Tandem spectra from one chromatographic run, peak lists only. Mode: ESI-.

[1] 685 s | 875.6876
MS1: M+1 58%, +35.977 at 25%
masses = [869.6079, 815.6619, 318.0193, 315.7906, 248.9630, 168.0424, 138.1762, 116.8741, 84.1040, 78.9579, 61.9871, 61.0022];
heights = [9, 30, 7, 7, 7, 74, 6, 7, 7, 100, 8, 13];

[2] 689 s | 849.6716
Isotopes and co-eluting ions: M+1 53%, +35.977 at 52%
masses = [789.6440, 329.6764, 320.6689, 302.2347, 256.9933, 214.8914, 214.8650, 168.0423, 78.9579, 60.9816, 60.9786];
heights = [25, 6, 7, 14, 6, 33, 22, 96, 100, 8, 11];

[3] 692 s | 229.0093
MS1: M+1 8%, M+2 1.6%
masses = [229.0091];
heights = [100];

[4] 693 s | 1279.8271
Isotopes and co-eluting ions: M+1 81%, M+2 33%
masses = [373.3868, 341.3288, 306.0833, 302.1946, 232.2700, 225.8927, 205.8241, 158.0449, 140.0358, 116.0342];
heights = [13, 14, 100, 24, 12, 11, 12, 27, 15, 22];

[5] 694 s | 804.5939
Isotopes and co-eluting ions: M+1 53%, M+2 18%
masses = [702.7364, 657.9128, 327.2315, 310.9290, 303.2336, 283.2433, 281.2488, 255.2337, 140.0112, 78.9577, 61.0044, 60.9495, 59.0127];
heights = [23, 20, 51, 22, 100, 29, 43, 33, 26, 36, 34, 17, 24];

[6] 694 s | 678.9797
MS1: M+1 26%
masses = [678.9814, 377.7844, 314.9865, 257.1206, 166.9920, 144.1819, 111.1399, 61.0018];
heights = [8, 5, 18, 3, 100, 3, 4, 7];

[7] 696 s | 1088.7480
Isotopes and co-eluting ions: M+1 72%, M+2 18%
masses = [893.6228, 565.9606, 348.7650, 286.9907, 256.2040, 225.1604, 197.1291, 186.1254, 155.0821, 143.1180, 101.0714];
heights = [41, 29, 27, 32, 42, 34, 100, 38, 57, 76, 37];

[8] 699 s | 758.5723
masses = [702.5774, 380.3990, 309.2802, 297.2794, 295.2658, 283.2643, 281.2490, 269.2473, 168.0423, 155.1440, 78.9579, 61.0025, 60.9994, 52.9351];
heights = [5, 5, 11, 14, 24, 11, 29, 6, 56, 6, 100, 10, 6, 5];

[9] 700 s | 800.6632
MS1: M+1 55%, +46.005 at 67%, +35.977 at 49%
masses = [394.3724, 337.3117, 311.2935, 309.2784, 283.2627, 281.2486, 255.2337, 119.0336, 113.0233, 101.0232, 89.0233, 71.0128, 61.0044, 59.0127];
heights = [25, 23, 13, 34, 18, 19, 66, 41, 37, 34, 87, 52, 26, 100];

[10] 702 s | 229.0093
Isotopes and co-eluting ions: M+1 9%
masses = [229.0092];
heights = [100];

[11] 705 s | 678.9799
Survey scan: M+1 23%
masses = [678.9775, 551.0955, 314.9883, 236.8598, 236.8338, 166.9919, 61.0047];
heights = [15, 4, 11, 4, 4, 100, 9];

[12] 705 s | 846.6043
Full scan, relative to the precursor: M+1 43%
masses = [713.0848, 339.3282, 327.2343, 303.2335, 108.9066, 61.0123];
heights = [97, 75, 58, 49, 44, 100];

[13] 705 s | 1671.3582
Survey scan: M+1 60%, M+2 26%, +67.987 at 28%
masses = [798.6583, 797.6550, 302.1878, 169.0455, 168.0424];
heights = [71, 100, 2, 4, 80];

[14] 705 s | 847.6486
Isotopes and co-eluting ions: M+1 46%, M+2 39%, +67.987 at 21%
masses = [797.6526, 713.2290, 539.8676, 412.4757, 302.2396, 168.0422, 140.0372, 78.9578, 65.9320, 61.0146, 61.0118];
heights = [45, 19, 14, 14, 26, 76, 10, 100, 10, 17, 12];

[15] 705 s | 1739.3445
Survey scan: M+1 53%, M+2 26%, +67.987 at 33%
masses = [798.6613, 797.6551, 777.9810, 713.3633, 601.4816, 313.1474, 296.4580, 254.3953, 229.9416, 168.0424];
heights = [81, 100, 10, 13, 13, 12, 13, 13, 11, 79];

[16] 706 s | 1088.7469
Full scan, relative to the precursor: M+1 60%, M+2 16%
masses = [1088.7354, 893.6176, 737.5242, 508.3448, 319.0437, 296.0531, 282.1827, 277.9734, 197.1288, 186.1250, 155.0816, 143.1171, 127.0508, 101.0710];
heights = [100, 61, 26, 20, 17, 24, 16, 18, 56, 24, 52, 33, 15, 14];

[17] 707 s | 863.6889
masses = [737.4028, 295.7219, 231.8947, 213.0141, 61.0054];
heights = [46, 42, 42, 96, 100];

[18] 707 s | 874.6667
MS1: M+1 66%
masses = [796.0864, 690.9644, 168.0422, 121.9420, 78.9579, 61.9872, 61.0051, 61.0018];
heights = [5, 4, 5, 3, 6, 100, 7, 5];

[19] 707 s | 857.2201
masses = [797.6498, 703.3562, 412.4741, 168.0424, 150.9891, 147.9389, 78.9579, 78.9275, 61.0014];
heights = [33, 7, 6, 67, 6, 5, 100, 5, 12];

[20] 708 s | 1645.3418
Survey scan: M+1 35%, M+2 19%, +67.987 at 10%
masses = [903.0112, 798.6589, 797.6557, 772.6429, 772.4912, 771.6395, 700.5517, 303.7802, 302.1916, 169.0455, 168.0424, 122.9847];
heights = [2, 40, 53, 37, 3, 54, 2, 2, 3, 4, 100, 4];

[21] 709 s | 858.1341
masses = [798.6502, 797.6519, 700.5414, 580.9246, 346.4093, 302.2381, 216.0005, 168.0421, 78.9579, 67.9629, 61.0070, 61.0038];
heights = [9, 32, 8, 7, 7, 15, 7, 74, 100, 7, 10, 9];

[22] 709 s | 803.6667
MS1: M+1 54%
masses = [803.6652, 772.7343, 715.2268, 712.0635, 701.7974, 601.5083, 423.1190, 392.0449, 168.0422, 164.8869, 101.8805, 78.9579, 61.0134];
heights = [16, 9, 7, 11, 7, 8, 6, 7, 62, 7, 8, 100, 11];

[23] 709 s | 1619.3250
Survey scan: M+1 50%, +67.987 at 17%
masses = [772.6428, 771.6397, 169.0460, 168.0424];
heights = [73, 100, 3, 86];

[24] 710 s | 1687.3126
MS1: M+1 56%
masses = [1241.0913, 1217.4795, 772.6393, 771.6382, 685.2112, 642.9894, 637.1269, 302.1910, 168.0426, 161.7794, 137.3230];
heights = [10, 11, 82, 100, 9, 9, 9, 13, 67, 8, 9];

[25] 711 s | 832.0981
masses = [814.1671, 771.6486, 417.5134, 302.1921, 294.6860, 292.7479, 271.9631, 168.0422, 151.9457, 112.9229, 78.9579, 61.0028];
heights = [6, 33, 6, 10, 6, 6, 6, 78, 8, 6, 100, 14];

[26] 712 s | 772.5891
masses = [328.2925, 309.2805, 169.0455, 168.0424, 78.9579, 61.0048];
heights = [3, 5, 6, 72, 100, 5];

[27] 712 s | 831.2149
masses = [771.6306, 703.8590, 671.9236, 651.1689, 581.9610, 309.9315, 168.0422, 78.9580, 61.0022];
heights = [43, 14, 14, 12, 14, 12, 92, 100, 25];

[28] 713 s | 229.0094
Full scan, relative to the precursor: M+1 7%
masses = [229.0095];
heights = [100];

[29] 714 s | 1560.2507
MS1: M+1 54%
masses = [1522.0273, 773.6027, 772.6080, 771.6411, 480.3106, 311.2959, 310.2835, 309.2798, 284.2674, 283.2646, 281.2498, 196.0369, 168.0429, 140.0110];
heights = [3, 7, 10, 6, 2, 6, 26, 100, 9, 36, 7, 3, 8, 5];

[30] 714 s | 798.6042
masses = [703.1431, 534.7256, 418.4548, 398.7803, 337.3109, 335.2961, 283.2640, 281.2474, 202.1759, 169.0452, 168.0423, 122.9831, 78.9579, 61.0024];
heights = [4, 3, 3, 3, 4, 10, 4, 5, 3, 3, 62, 3, 100, 6];

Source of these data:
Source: Mus musculus
Mass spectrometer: Thermo Q Exactive HF-X Orbitrap
Run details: method: reversed phase C18 lipidomics, positive/negative switching; strain: C57BL/6J; genotype: wild type; material: liver; extract: water/methanol/MTBE liquid-liquid partition; experimental factor(s): p53 +/+
Project: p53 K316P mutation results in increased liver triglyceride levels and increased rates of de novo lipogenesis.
